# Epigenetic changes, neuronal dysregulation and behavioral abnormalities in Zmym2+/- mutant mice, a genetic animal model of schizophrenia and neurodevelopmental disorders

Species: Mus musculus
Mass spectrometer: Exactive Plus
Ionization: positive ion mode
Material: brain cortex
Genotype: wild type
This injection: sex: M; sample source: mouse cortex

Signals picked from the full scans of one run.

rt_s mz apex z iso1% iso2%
566 617.513 3.6e6 1 40 8
566 313.274 7.6e5 - - -
566 776.617 2.1e6 1 52 -
566 626.574 1.5e6 1 39 12
567 772.587 2.4e6 1 47 -
567 805.681 2.9e6 1 53 13
567 836.615 2.3e6 1 50 -
567 814.634 3.0e7 1 52 15
567 862.634 8.3e5 1 52 -
568 822.645 3.1e7 1 53 15
568 800.663 2.6e7 1 52 16
568 782.652 7.2e6 1 57 18
568 785.656 1.5e6 - - -
568 864.650 7.9e5 - - -
569 811.670 3.1e6 1 56 16
569 825.654 1.1e6 - - -
569 620.599 8.7e5 1 46 -
570 686.574 2.4e6 1 53 -
570 691.529 1.1e6 1 49 16
571 831.701 1.3e6 1 49 14
571 746.607 4.5e6 1 48 -
571 808.667 3.3e6 - - -
572 748.623 1.9e7 1 48 11
572 826.678 1.3e7 1 52 16
572 704.560 3.5e6 1 48 18
572 770.605 1.3e6 1 51 -
572 848.660 2.1e7 1 54 16
572 809.671 1.8e6 - - -
572 864.634 1.1e6 1 58 21
572 890.640 3.1e6 1 55 18
572 802.634 2.2e6 1 50 14
572 810.682 2.0e6 - - -
572 562.521 7.9e5 1 46 -
573 652.589 8.3e5 1 39 -
573 778.576 2.5e6 1 54 -
573 643.529 1.3e6 1 44 -
573 628.553 1.1e6 1 40 10
573 638.573 2.6e6 - - -
574 822.603 7.6e5 1 55 -
574 341.306 1.6e6 1 26 -
574 639.577 1.1e6 - - -
575 662.574 4.9e7 1 46 11
575 667.529 2.7e7 1 44 11
575 676.589 1.1e7 1 47 11
575 683.503 3.4e6 1 45 15
575 645.547 1.3e6 1 47 11
575 804.592 1.2e6 1 52 13
576 864.651 1.3e6 1 58 -
576 767.603 1.2e6 1 47 15
576 684.205 3.1e6 1 62 44
576 762.647 8.1e5 1 52 -
576 766.657 8.5e5 1 58 16
577 806.650 1.3e7 1 54 -
577 824.660 7.4e6 1 50 -
577 784.668 7.4e6 1 49 14
577 802.678 4.9e6 1 54 15
577 593.600 4.6e6 1 41 8
577 646.615 1.0e6 - - -
578 818.594 7.8e5 1 49 -
578 752.558 3.0e6 1 49 -
579 730.576 2.2e7 1 45 12
579 772.623 2.8e6 1 47 -
579 812.616 1.0e6 1 50 -
579 810.684 3.5e7 1 54 16
579 832.666 3.1e7 1 54 16
579 780.592 2.6e7 1 50 -
579 790.634 1.8e7 1 48 13
579 774.639 5.0e6 1 47 11
579 792.674 3.9e6 1 55 16
579 802.574 3.3e6 1 52 -
579 840.649 1.2e6 1 53 17
580 679.432 1.3e6 1 51 15
580 848.636 1.6e6 1 51 -
580 841.725 1.0e6 - - -
581 782.602 4.4e6 1 33 -
581 814.678 7.4e6 1 53 15
581 796.667 2.0e6 1 54 -
581 579.536 1.1e6 - - -
582 836.660 1.1e7 1 52 14
583 866.665 3.8e6 1 53 15
583 824.618 1.2e6 1 63 16
583 804.592 2.0e6 1 52 -
583 756.592 7.3e6 1 50 14
583 778.574 1.2e6 1 50 -
583 809.614 1.2e6 - - -
583 664.589 1.3e6 1 44 13
583 669.545 9.7e5 1 47 14
583 862.676 7.7e5 1 53 17
584 628.589 1.2e6 1 37 9
584 816.650 2.4e7 1 52 15
584 787.670 8.6e6 1 53 14
584 838.632 2.4e6 1 53 -
584 614.574 3.1e6 1 43 10
584 619.529 2.8e6 1 41 9
584 774.603 2.5e6 1 48 12
584 808.666 2.8e6 1 43 -
584 786.684 1.2e6 - - -
587 813.687 2.0e7 1 52 14
587 835.668 3.8e6 - - -
589 820.666 5.9e6 1 54 15
